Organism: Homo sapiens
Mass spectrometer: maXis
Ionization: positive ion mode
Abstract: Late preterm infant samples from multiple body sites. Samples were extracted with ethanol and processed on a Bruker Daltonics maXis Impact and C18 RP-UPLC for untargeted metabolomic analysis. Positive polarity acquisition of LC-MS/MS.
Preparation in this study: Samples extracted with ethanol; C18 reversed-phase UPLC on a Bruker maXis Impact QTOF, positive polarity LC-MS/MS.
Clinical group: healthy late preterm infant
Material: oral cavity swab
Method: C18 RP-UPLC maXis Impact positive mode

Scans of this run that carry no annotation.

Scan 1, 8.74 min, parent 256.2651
#mass | relative abundance
256.2650 | 100
84.0820 | 21
238.2530 | 20
69.0712 | 11
83.0875 | 10
70.0681 | 7
239.2560 | 7
98.0953 | 5

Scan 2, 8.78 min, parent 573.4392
#mass | relative abundance
573.4385 | 100
337.1086 | 19
261.1111 | 8
365.1403 | 8
571.4120 | 4
571.3603 | 2
338.1105 | 2
570.4467 | 2

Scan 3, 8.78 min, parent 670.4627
#mass | relative abundance
670.4644 | 100
667.4658 | 5
667.5075 | 4
365.1362 | 4
117.0927 | 4
325.1985 | 4
447.2960 | 3
175.1343 | 2
668.5220 | 2
389.2567 | 2
668.4589 | 2
157.1055 | 1
619.4137 | 1
621.4335 | 1

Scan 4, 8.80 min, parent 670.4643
#mass | relative abundance
670.4643 | 100
667.5159 | 4
175.1315 | 2
389.2524 | 2
447.2976 | 2
667.4562 | 2
117.0924 | 2
668.5239 | 2
621.4330 | 2
505.3387 | 2
331.2141 | 2
365.1399 | 2
337.1076 | 1
186.1267 | 1

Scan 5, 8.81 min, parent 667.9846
#mass | relative abundance
665.4326 | 100
175.1344 | 74
117.0934 | 71
389.2536 | 68
563.3784 | 61
505.3395 | 58
665.4858 | 57
447.2926 | 52
337.1110 | 44
233.1748 | 43
365.1402 | 43
664.4694 | 41
666.4310 | 40
621.4249 | 36

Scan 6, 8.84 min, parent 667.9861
#mass | relative abundance
175.1339 | 100
665.4890 | 85
447.2978 | 77
621.4244 | 71
117.0921 | 70
505.3429 | 60
157.1065 | 58
389.2581 | 52
563.3832 | 46
186.1248 | 45
313.2011 | 41
365.1428 | 40
99.0816 | 36
448.2979 | 29

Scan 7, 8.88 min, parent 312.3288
#mass | relative abundance
312.3289 | 100
149.0611 | 50
105.0345 | 17
88.0776 | 14
310.3124 | 2
105.0729 | 2
150.0622 | 1

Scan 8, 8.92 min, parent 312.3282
#mass | relative abundance
149.0608 | 100
312.3286 | 63
105.0354 | 43
88.0779 | 9
118.9677 | 6
135.0806 | 6
116.9710 | 5
150.0622 | 4
310.3125 | 3
139.9895 | 3

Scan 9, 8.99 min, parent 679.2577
#mass | relative abundance
365.1385 | 100
337.1068 | 52
366.1422 | 24
338.1099 | 8
367.1425 | 3
117.0906 | 2
175.1326 | 2
108.0882 | 1
339.1147 | 1
157.1243 | 1

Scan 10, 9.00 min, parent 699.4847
#mass | relative abundance
699.4838 | 100
117.0927 | 5
339.2928 | 4
184.0744 | 4
447.2977 | 2
186.1252 | 2
696.4486 | 2
175.1331 | 2
233.1744 | 2
505.3342 | 2
563.3755 | 2
389.2524 | 2
157.1051 | 2
311.2964 | 2

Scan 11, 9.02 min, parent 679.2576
#mass | relative abundance
365.1386 | 100
337.1069 | 54
366.1433 | 24
338.1112 | 9
175.1333 | 4
117.0922 | 3
108.0870 | 3
367.1476 | 2
233.1736 | 2
677.4624 | 2
137.1081 | 1
157.1226 | 1
87.0445 | 1
99.0810 | 1

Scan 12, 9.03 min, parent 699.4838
#mass | relative abundance
699.4841 | 100
184.0739 | 4
117.0908 | 4
389.2523 | 4
339.2926 | 3
447.2953 | 3
175.1328 | 3
697.4724 | 3
563.3817 | 3
505.3378 | 2
233.1782 | 2
331.2122 | 2
564.3853 | 2
621.4187 | 2

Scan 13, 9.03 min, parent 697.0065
#mass | relative abundance
693.4627 | 100
694.4646 | 93
117.0917 | 79
505.3424 | 62
695.4694 | 62
389.2542 | 60
563.3809 | 39
186.1271 | 39
447.2977 | 38
175.1324 | 36
621.4205 | 32
233.1756 | 29
331.2105 | 27
679.4644 | 24

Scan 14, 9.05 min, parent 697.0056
#mass | relative abundance
693.4606 | 100
694.4636 | 82
117.0928 | 32
447.2953 | 29
563.3786 | 29
505.3388 | 27
389.2564 | 25
186.1241 | 25
175.1335 | 23
695.4742 | 18
506.3465 | 17
621.4181 | 16
679.4637 | 16
157.1244 | 16

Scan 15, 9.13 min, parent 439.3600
#mass | relative abundance
439.3608 | 100
287.2396 | 7
135.1178 | 6
137.1325 | 6
95.0875 | 6
187.1493 | 6
301.2175 | 5
133.1021 | 4
269.2299 | 4
205.1596 | 4
191.1464 | 4
121.1017 | 4
233.1556 | 4
119.0869 | 4

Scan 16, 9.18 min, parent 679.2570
#mass | relative abundance
365.1384 | 100
337.1064 | 49
366.1411 | 22
338.1089 | 9
367.1430 | 3
677.4482 | 2
339.1097 | 1

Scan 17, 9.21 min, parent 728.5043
#mass | relative abundance
728.5057 | 100
725.8402 | 28
725.5023 | 25
726.1741 | 18
726.5073 | 10
389.2527 | 5
726.8475 | 4
505.3398 | 4
447.2924 | 4
184.0741 | 3
175.1320 | 3
117.0926 | 3
621.4210 | 3
339.2936 | 3

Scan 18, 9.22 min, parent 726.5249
#mass | relative abundance
447.2950 | 100
724.4723 | 94
117.0920 | 84
389.2534 | 73
563.3815 | 72
723.3980 | 71
505.3405 | 65
679.4639 | 65
724.9778 | 63
621.4246 | 58
175.1326 | 57
157.1226 | 53
467.3115 | 48
186.1262 | 41

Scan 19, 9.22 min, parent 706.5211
#mass | relative abundance
365.1376 | 100
175.1334 | 27
117.0913 | 24
108.0871 | 20
366.1392 | 17
115.0767 | 15
184.0745 | 14
87.0452 | 14
157.1232 | 13
233.1760 | 11
137.1083 | 9
703.4672 | 7
99.0821 | 7
702.9654 | 7

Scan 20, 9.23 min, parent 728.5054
#mass | relative abundance
728.5054 | 100
725.8399 | 18
725.5026 | 16
726.1730 | 14
726.5081 | 7
117.0920 | 4
447.2940 | 4
505.3395 | 3
389.2561 | 3
679.4672 | 3
563.3799 | 3
621.4209 | 3
726.8416 | 3
184.0736 | 2

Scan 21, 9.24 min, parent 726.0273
#mass | relative abundance
447.2971 | 100
389.2553 | 96
117.0923 | 94
505.3392 | 90
563.3821 | 85
679.4656 | 75
724.4712 | 63
186.1245 | 63
157.1044 | 60
233.1762 | 59
175.1326 | 58
621.4244 | 58
723.3991 | 55
409.2719 | 44

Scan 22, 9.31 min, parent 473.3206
#mass | relative abundance
361.1950 | 100
305.1317 | 50
362.1991 | 22
249.0680 | 21
417.2584 | 20
306.1354 | 9
418.2644 | 6
473.3218 | 4
250.0736 | 3
363.2042 | 3
106.0508 | 2
337.1044 | 2
173.0367 | 2
471.3561 | 1

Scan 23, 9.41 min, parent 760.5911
#mass | relative abundance
184.0737 | 100
757.5250 | 94
758.0273 | 85
758.5275 | 44
759.0284 | 16
760.5911 | 9
185.0773 | 5
445.2357 | 2
757.8916 | 2
186.0777 | 1
757.0271 | 1
758.3196 | 1

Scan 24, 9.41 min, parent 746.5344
#mass | relative abundance
184.0732 | 100
117.0918 | 70
447.2962 | 64
389.2522 | 60
505.3390 | 59
175.1334 | 47
563.3784 | 45
605.5535 | 41
621.4228 | 30
115.0760 | 29
679.4626 | 28
233.1754 | 26
157.1033 | 26
186.1246 | 24

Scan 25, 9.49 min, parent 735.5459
#mass | relative abundance
184.0742 | 100
117.0919 | 30
175.1313 | 29
157.1250 | 24
115.0759 | 23
108.0863 | 16
87.0457 | 13
233.1735 | 12
99.0813 | 9
185.0774 | 8
166.1302 | 5
309.2306 | 5
137.1056 | 4
421.2320 | 4

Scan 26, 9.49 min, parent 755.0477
#mass | relative abundance
184.0736 | 100
175.1328 | 32
117.0918 | 31
505.3353 | 30
563.3794 | 28
447.2950 | 28
621.4215 | 23
389.2511 | 23
186.1252 | 22
737.5035 | 18
679.4721 | 14
157.1047 | 14
115.0757 | 14
313.2004 | 13

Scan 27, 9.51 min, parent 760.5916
#mass | relative abundance
184.0740 | 100
757.5258 | 79
758.0269 | 68
758.5303 | 33
757.0203 | 15
759.0322 | 10
760.5914 | 10
185.0767 | 4
445.2320 | 2
125.0014 | 2
756.5221 | 2
186.0792 | 1
757.8574 | 1

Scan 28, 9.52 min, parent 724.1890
#mass | relative abundance
447.2978 | 100
467.3138 | 96
438.2904 | 90
505.3384 | 88
380.2480 | 86
389.2535 | 84
409.2694 | 81
117.0912 | 79
467.8123 | 73
721.4905 | 70
175.1333 | 69
496.3324 | 66
679.4662 | 64
438.7974 | 63

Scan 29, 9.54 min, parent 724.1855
#mass | relative abundance
467.3129 | 100
679.4627 | 99
563.3844 | 98
438.2856 | 95
447.2962 | 93
380.2489 | 87
621.4241 | 86
505.3381 | 82
409.2666 | 82
175.1350 | 76
117.0918 | 76
467.8140 | 74
525.8539 | 74
389.2503 | 65

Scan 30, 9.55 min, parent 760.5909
#mass | relative abundance
184.0737 | 100
757.5247 | 31
758.0278 | 23
760.5906 | 12
758.5314 | 11
757.0198 | 6
185.0774 | 5
759.0254 | 5
445.2366 | 2
86.0977 | 1
175.1321 | 1

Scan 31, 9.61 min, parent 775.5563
#mass | relative abundance
117.0918 | 100
447.2965 | 87
175.1342 | 80
389.2528 | 78
505.3381 | 77
563.3802 | 65
621.4255 | 56
233.1763 | 47
184.0738 | 46
679.4608 | 36
186.1247 | 35
157.1233 | 31
157.1046 | 31
115.0762 | 26

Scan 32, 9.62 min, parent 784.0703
#mass | relative abundance
184.0739 | 100
447.2950 | 7
505.3385 | 7
389.2547 | 7
117.0912 | 7
563.3810 | 6
175.1337 | 6
621.4272 | 5
185.0771 | 5
157.1043 | 4
737.5040 | 4
186.1249 | 4
157.1227 | 3
679.4619 | 3

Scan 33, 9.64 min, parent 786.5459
#mass | relative abundance
786.5463 | 100
184.0736 | 55
447.2972 | 5
389.2546 | 5
621.4200 | 5
505.3376 | 4
117.0923 | 4
563.3764 | 4
175.1337 | 4
185.0774 | 3
679.4668 | 3
157.1041 | 3
186.1262 | 2
737.5078 | 2

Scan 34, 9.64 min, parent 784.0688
#mass | relative abundance
184.0737 | 100
117.0922 | 10
389.2531 | 9
175.1329 | 9
621.4220 | 8
505.3382 | 7
447.2950 | 6
563.3807 | 6
186.1239 | 6
679.4625 | 6
737.5070 | 5
233.1746 | 5
157.1054 | 4
185.0770 | 4

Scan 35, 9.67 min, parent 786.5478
#mass | relative abundance
786.5468 | 100
184.0738 | 48
447.2937 | 5
563.3807 | 4
185.0762 | 4
389.2527 | 3
117.0913 | 3
505.3367 | 3
621.4206 | 3
175.1338 | 3
679.4654 | 3
186.1248 | 3
737.5052 | 2
157.1061 | 2

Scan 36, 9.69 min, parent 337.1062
#mass | relative abundance
337.1069 | 100
335.1851 | 10

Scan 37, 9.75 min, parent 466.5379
#mass | relative abundance
466.5370 | 100
264.2672 | 3
242.2867 | 2
270.3141 | 2

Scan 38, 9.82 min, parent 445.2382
#mass | relative abundance
443.3358 | 100
445.2370 | 33
179.0710 | 18
389.1698 | 17
333.1065 | 9
315.0953 | 8
277.0468 | 7
443.2787 | 7
371.1627 | 5
193.0045 | 5
390.1694 | 5
163.0145 | 5

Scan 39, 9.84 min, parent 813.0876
#mass | relative abundance
117.0922 | 100
563.3818 | 95
505.3380 | 93
175.1324 | 87
621.4220 | 86
447.2958 | 85
679.4634 | 66
737.5056 | 56
389.2533 | 54
157.1043 | 50
233.1758 | 50
186.1252 | 45
157.1213 | 43
215.1478 | 38

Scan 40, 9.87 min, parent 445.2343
#mass | relative abundance
443.3371 | 100
445.2357 | 29
259.0388 | 13
179.0667 | 12
315.1021 | 8
333.1070 | 7
389.1738 | 6
287.1034 | 5

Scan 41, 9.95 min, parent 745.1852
#mass | relative abundance
745.1826 | 100
605.5558 | 13
737.5109 | 11
467.3135 | 10
496.3337 | 10
525.3568 | 9
438.2914 | 9
409.2686 | 9
380.2498 | 9
447.2895 | 8
505.3372 | 7
233.1752 | 7
117.0918 | 7
438.7955 | 7

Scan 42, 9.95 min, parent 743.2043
#mass | relative abundance
438.2888 | 100
467.8104 | 87
409.2710 | 77
447.2921 | 77
505.3374 | 77
467.3095 | 70
679.4702 | 66
438.7893 | 64
605.5541 | 63
496.8345 | 52
175.1314 | 51
496.3379 | 51
621.4208 | 48
117.0941 | 47

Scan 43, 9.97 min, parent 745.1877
#mass | relative abundance
745.1840 | 100
262.2527 | 27
605.5540 | 12
447.2974 | 9
467.3130 | 9
438.2932 | 7
737.5045 | 7
505.3397 | 7
186.1246 | 7
409.2691 | 6
496.3231 | 6
175.1348 | 6
544.5109 | 6
679.4595 | 6

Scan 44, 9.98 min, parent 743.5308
#mass | relative abundance
262.2551 | 100
544.5128 | 32
117.0913 | 31
605.5472 | 31
447.2942 | 30
175.1339 | 29
467.3115 | 29
186.1245 | 29
496.3293 | 28
389.2536 | 28
438.2903 | 26
263.2578 | 23
679.4654 | 22
621.4190 | 22

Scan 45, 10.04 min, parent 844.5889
#mass | relative abundance
844.5878 | 100
447.2921 | 7
505.3353 | 7
186.1236 | 6
621.4203 | 6
563.3824 | 5
679.4659 | 5
389.2517 | 4
117.0922 | 4
157.1032 | 4
737.5067 | 4
795.5529 | 3
175.1346 | 3
233.1747 | 3

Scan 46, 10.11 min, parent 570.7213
#mass | relative abundance
570.7214 | 100
232.1152 | 13
174.0700 | 10
249.0654 | 10
365.1497 | 10
389.2489 | 9
175.0692 | 9
337.1043 | 7
447.2923 | 7
249.0445 | 7
563.3786 | 6
209.0311 | 6
568.4957 | 6
307.1033 | 5

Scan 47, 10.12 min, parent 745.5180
#mass | relative abundance
745.5189 | 100
438.2910 | 14
467.3123 | 12
496.3336 | 11
447.2933 | 11
679.4586 | 10
621.4215 | 10
380.2492 | 10
496.8348 | 9
117.0905 | 9
563.3772 | 9
737.5079 | 9
505.3387 | 9
409.2686 | 9

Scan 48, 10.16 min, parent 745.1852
#mass | relative abundance
745.1838 | 100
496.3311 | 10
409.2702 | 9
737.5032 | 7
117.0908 | 7
621.4190 | 7
389.2526 | 7
505.3386 | 7
679.4607 | 7
467.3075 | 6
175.1319 | 6
525.8541 | 6
563.3758 | 6
447.2961 | 5

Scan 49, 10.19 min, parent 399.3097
#mass | relative abundance
399.3086 | 100
115.9645 | 15
116.9721 | 8
396.4577 | 4
149.9888 | 4
397.4658 | 3

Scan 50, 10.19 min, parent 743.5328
#mass | relative abundance
438.2942 | 100
496.3343 | 96
621.4271 | 87
505.3369 | 86
447.2944 | 84
117.0919 | 81
389.2535 | 75
409.2688 | 69
175.1346 | 65
525.8552 | 64
679.4636 | 63
467.3102 | 62
737.5040 | 62
563.3788 | 55

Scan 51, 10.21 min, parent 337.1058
#mass | relative abundance
337.1067 | 100
335.1846 | 14

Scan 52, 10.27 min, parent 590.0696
#mass | relative abundance
590.0695 | 100
174.0729 | 6
232.1136 | 5
389.2520 | 5
505.3369 | 5
155.0782 | 5
447.2924 | 4
563.3759 | 4
249.0642 | 4
203.0955 | 4
233.1100 | 3
333.2022 | 3
175.0711 | 2
209.0337 | 2

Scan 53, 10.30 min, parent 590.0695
#mass | relative abundance
590.0699 | 100
203.0949 | 7
447.2938 | 7
232.1134 | 6
174.0713 | 6
505.3316 | 5
389.2520 | 5
249.0620 | 4
563.3789 | 4
155.0788 | 4
175.0696 | 3
247.0479 | 3
365.1496 | 3
380.2496 | 3

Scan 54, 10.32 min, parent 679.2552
#mass | relative abundance
365.1371 | 100
337.1058 | 55
366.1425 | 25
338.1096 | 8
367.1364 | 2
339.1094 | 2
365.0385 | 1

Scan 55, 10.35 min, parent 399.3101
#mass | relative abundance
399.3092 | 100
396.4213 | 77
397.4244 | 42
144.1379 | 11
115.9641 | 8
172.1696 | 6
133.9786 | 6
284.2959 | 6
200.1994 | 4
116.9709 | 4
88.0772 | 4
397.3039 | 3
159.1173 | 3
117.9581 | 3

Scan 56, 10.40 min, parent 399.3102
#mass | relative abundance
399.3092 | 100
396.4210 | 30
397.4253 | 19
144.1396 | 7
117.9622 | 7
115.9643 | 6
159.9800 | 4
149.9848 | 4
145.1395 | 4
116.9711 | 3
133.9746 | 3
133.0936 | 3

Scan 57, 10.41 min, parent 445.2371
#mass | relative abundance
443.3368 | 100
445.2352 | 29
179.0702 | 17
389.1690 | 17
315.0931 | 13
259.0344 | 9
390.1762 | 8
333.1046 | 4
345.1768 | 3
177.0279 | 3

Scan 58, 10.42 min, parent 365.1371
#mass | relative abundance
365.1369 | 100
243.1000 | 7

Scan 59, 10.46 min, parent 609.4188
#mass | relative abundance
609.4162 | 100
174.0719 | 7
447.2915 | 6
203.0921 | 6
155.0783 | 6
505.3366 | 5
232.1117 | 5
438.2921 | 5
247.0494 | 5
249.0620 | 4
563.3795 | 4
389.2525 | 4
380.2466 | 4
365.1483 | 4

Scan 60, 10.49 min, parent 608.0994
#mass | relative abundance
203.0920 | 100
232.1149 | 98
174.0718 | 88
447.2918 | 87
505.3333 | 71
563.3812 | 70
155.0785 | 62
389.2520 | 60
380.2480 | 53
467.3119 | 50
117.0904 | 46
438.2957 | 46
409.2704 | 44
249.0634 | 40

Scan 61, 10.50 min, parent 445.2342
#mass | relative abundance
443.3346 | 100
445.2346 | 26
389.1706 | 18
179.0677 | 8
259.0352 | 8
315.0969 | 8
333.1122 | 7
443.2326 | 4
316.0974 | 3

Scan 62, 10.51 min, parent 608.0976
#mass | relative abundance
447.2945 | 100
174.0709 | 63
203.0924 | 61
563.3804 | 60
505.3359 | 59
261.1356 | 48
155.0793 | 46
175.1340 | 41
438.2935 | 41
389.2505 | 40
409.2724 | 38
232.1128 | 36
467.3094 | 32
186.1245 | 29

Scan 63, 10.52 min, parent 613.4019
#mass | relative abundance
610.0870 | 100
610.4188 | 68
609.7504 | 55
249.0624 | 16
610.7501 | 14
174.0725 | 13
563.3777 | 12
365.1449 | 11
447.2966 | 10
203.0922 | 9
232.1136 | 8
251.0575 | 8
481.2351 | 8
423.1840 | 8

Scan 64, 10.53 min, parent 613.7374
#mass | relative abundance
610.4215 | 100
610.0858 | 59
610.7513 | 37
203.0938 | 35
249.0621 | 26
174.0748 | 22
232.1127 | 21
563.3826 | 21
209.0334 | 18
247.0488 | 17
505.3350 | 17
175.0688 | 17
307.1033 | 16
365.1458 | 15

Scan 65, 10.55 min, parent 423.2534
#mass | relative abundance
180.9891 | 100
162.9779 | 40
152.9949 | 35
198.9985 | 13
134.9832 | 10
181.9957 | 8
421.2576 | 7
421.2068 | 7

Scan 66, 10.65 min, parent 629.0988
#mass | relative abundance
629.0968 | 100
389.2506 | 8
447.2951 | 8
621.4217 | 8
505.3354 | 8
117.0914 | 7
317.1739 | 7
438.2895 | 6
409.2657 | 5
438.7856 | 5
174.0735 | 5
186.1252 | 4
371.2339 | 4
563.3797 | 3

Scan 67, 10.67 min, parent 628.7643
#mass | relative abundance
628.7648 | 100
563.3745 | 8
621.4219 | 8
389.2512 | 8
447.2952 | 7
505.3330 | 7
117.0913 | 7
317.1696 | 6
467.3131 | 6
174.0734 | 6
380.2494 | 5
409.2669 | 5
155.0782 | 5
438.2879 | 5

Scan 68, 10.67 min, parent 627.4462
#mass | relative abundance
624.0354 | 100
625.0406 | 16
447.2922 | 13
117.0907 | 12
621.4241 | 12
389.2533 | 11
542.0131 | 10
505.3343 | 9
174.0721 | 9
563.3807 | 9
438.2913 | 8
496.3317 | 8
175.1334 | 7
233.1721 | 7

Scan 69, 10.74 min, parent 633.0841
#mass | relative abundance
629.7657 | 100
629.4308 | 90
630.1038 | 43
174.0716 | 29
563.3777 | 27
249.0632 | 23
203.0926 | 22
232.1144 | 20
261.1342 | 20
621.4180 | 19
209.0314 | 19
481.2337 | 17
505.3313 | 17
307.1072 | 16

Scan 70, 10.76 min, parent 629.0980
#mass | relative abundance
629.0986 | 100
447.2951 | 9
621.4175 | 8
389.2531 | 8
505.3358 | 7
563.3762 | 7
409.2687 | 5
438.2903 | 5
117.0910 | 5
174.0717 | 5
467.3123 | 4
175.1318 | 4
525.3593 | 3
313.2000 | 3

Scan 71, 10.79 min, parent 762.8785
#mass | relative abundance
563.3766 | 100
409.2684 | 91
447.2928 | 85
175.1328 | 84
505.3384 | 80
467.3086 | 80
87.0462 | 69
438.2918 | 68
621.4168 | 61
737.5034 | 61
117.0913 | 60
99.0813 | 58
554.3749 | 55
157.1212 | 54

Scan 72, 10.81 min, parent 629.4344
#mass | relative abundance
629.4316 | 100
447.2921 | 18
505.3366 | 17
563.3775 | 14
117.0910 | 12
389.2532 | 12
621.4218 | 10
467.3141 | 9
409.2642 | 9
232.1143 | 9
380.2518 | 8
203.0951 | 8
496.3297 | 8
175.1332 | 7

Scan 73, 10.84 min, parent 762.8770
#mass | relative abundance
409.2702 | 100
496.3359 | 97
467.3109 | 90
117.0918 | 73
438.2892 | 67
447.2918 | 64
175.1330 | 60
737.5072 | 58
563.3755 | 53
389.2533 | 50
380.2473 | 49
621.4204 | 44
203.0952 | 42
87.0456 | 40

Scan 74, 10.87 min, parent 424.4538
#mass | relative abundance
424.4524 | 100
180.9888 | 14
152.9955 | 7
200.2025 | 7
162.9789 | 4
256.2645 | 4
228.2349 | 3
134.9840 | 2
237.0505 | 1
181.9934 | 1
198.9992 | 1
172.1676 | 1
284.2957 | 1
201.2042 | 1

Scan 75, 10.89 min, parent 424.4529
#mass | relative abundance
424.4525 | 100
180.9899 | 16
200.2011 | 10
152.9946 | 8
162.9798 | 4
228.2306 | 4
256.2638 | 3
172.1721 | 3
134.9850 | 2
102.0919 | 1
257.2727 | 1
173.1734 | 1
422.4455 | 1
198.9996 | 1

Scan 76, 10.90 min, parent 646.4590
#mass | relative abundance
447.2949 | 100
621.4179 | 93
337.1057 | 92
389.2480 | 90
563.3793 | 82
505.3397 | 81
467.3136 | 66
117.0918 | 61
496.3344 | 52
175.1340 | 42
438.2946 | 42
409.2679 | 41
186.1244 | 41
438.7927 | 40

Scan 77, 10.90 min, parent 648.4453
#mass | relative abundance
648.4463 | 100
337.1047 | 36
621.4188 | 11
505.3358 | 10
447.2950 | 10
389.2520 | 9
563.3778 | 8
467.3081 | 7
438.2908 | 7
117.0911 | 7
496.3325 | 6
380.2445 | 5
409.2667 | 5
175.1341 | 5

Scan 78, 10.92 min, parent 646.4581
#mass | relative abundance
337.1069 | 100
447.2935 | 98
505.3387 | 83
621.4174 | 77
389.2512 | 70
563.3773 | 64
438.2881 | 62
175.1340 | 62
117.0902 | 62
409.2702 | 57
467.3129 | 53
380.2494 | 53
496.3293 | 44
313.1985 | 41

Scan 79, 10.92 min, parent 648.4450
#mass | relative abundance
648.4454 | 100
337.1045 | 21
505.3372 | 11
447.2956 | 10
563.3794 | 8
621.4230 | 7
389.2523 | 7
409.2668 | 6
117.0902 | 6
438.2884 | 5
467.3135 | 5
175.1329 | 5
380.2486 | 5
496.3285 | 4

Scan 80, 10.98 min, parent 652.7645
#mass | relative abundance
337.1043 | 100
649.4479 | 45
649.1124 | 42
174.0725 | 32
203.0916 | 21
338.1108 | 21
249.0620 | 20
621.4211 | 19
232.1142 | 18
649.7827 | 16
648.7768 | 15
597.3140 | 15
307.1036 | 14
563.3747 | 14

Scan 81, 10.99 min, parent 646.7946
#mass | relative abundance
447.2932 | 100
563.3762 | 75
621.4197 | 73
389.2540 | 72
505.3362 | 71
467.3101 | 66
496.3341 | 65
337.1049 | 60
409.2708 | 59
117.0922 | 50
438.2888 | 43
175.1323 | 41
438.7925 | 41
380.2477 | 39

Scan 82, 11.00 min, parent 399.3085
#mass | relative abundance
399.3080 | 100
396.4198 | 13
397.4259 | 8
115.9653 | 7
397.2964 | 7
117.9592 | 6
116.9716 | 6
133.9744 | 5
375.9591 | 4
118.9661 | 3

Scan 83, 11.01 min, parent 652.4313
#mass | relative abundance
337.1053 | 100
649.1138 | 88
648.7809 | 69
649.4492 | 41
203.0945 | 21
338.1095 | 20
563.3738 | 20
621.4258 | 18
249.0627 | 18
505.3384 | 16
365.1489 | 14
209.0303 | 14
174.0713 | 13
261.1374 | 13

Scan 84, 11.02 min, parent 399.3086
#mass | relative abundance
399.3083 | 100
396.4197 | 15
115.9641 | 13
133.9738 | 5
397.4217 | 5
117.9583 | 4
119.9553 | 4
118.9661 | 3
116.9743 | 3
347.9973 | 3

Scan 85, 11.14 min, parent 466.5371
#mass | relative abundance
466.5351 | 100
180.9896 | 11
162.9784 | 4
198.9982 | 4

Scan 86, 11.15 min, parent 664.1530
#mass | relative abundance
447.2949 | 100
117.0918 | 97
438.2890 | 81
380.2512 | 64
563.3768 | 63
621.4144 | 59
525.3478 | 58
409.2658 | 54
505.3377 | 54
186.1255 | 53
389.2503 | 50
175.1341 | 49
496.3326 | 49
554.3787 | 41

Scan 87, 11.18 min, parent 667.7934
#mass | relative abundance
667.7926 | 100
447.2933 | 10
621.4164 | 10
389.2500 | 9
505.3342 | 9
563.3796 | 8
438.2884 | 7
380.2481 | 7
409.2671 | 7
467.3095 | 7
496.3300 | 7
117.0911 | 6
467.8135 | 4
448.2997 | 4

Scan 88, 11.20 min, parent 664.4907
#mass | relative abundance
438.2894 | 100
621.4197 | 93
505.3358 | 90
563.3777 | 81
409.2709 | 69
380.2454 | 65
389.2494 | 65
447.2932 | 63
117.0915 | 61
175.1312 | 56
467.3111 | 54
409.7703 | 44
496.3317 | 41
371.2416 | 40

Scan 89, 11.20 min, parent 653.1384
#mass | relative abundance
337.1061 | 100
108.0865 | 19
117.0905 | 19
338.1095 | 18
447.2953 | 11
175.1333 | 10
115.0746 | 8
621.4123 | 7
339.1097 | 6
87.0455 | 6
137.1067 | 5
389.2492 | 5
99.0812 | 5
81.0316 | 5

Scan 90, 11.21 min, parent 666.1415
#mass | relative abundance
447.2934 | 100
621.4188 | 90
505.3348 | 88
467.3112 | 75
389.2533 | 74
563.3765 | 73
409.2670 | 69
117.0908 | 69
438.2900 | 64
175.1327 | 52
496.3329 | 40
438.7926 | 38
409.7690 | 37
380.7478 | 36

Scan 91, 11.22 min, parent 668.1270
#mass | relative abundance
668.1272 | 100
447.2939 | 18
409.2690 | 14
505.3358 | 13
621.4169 | 13
563.3771 | 13
438.2906 | 12
467.3095 | 11
389.2506 | 10
496.3290 | 10
380.2444 | 8
313.1979 | 7
117.0918 | 7
496.8357 | 7
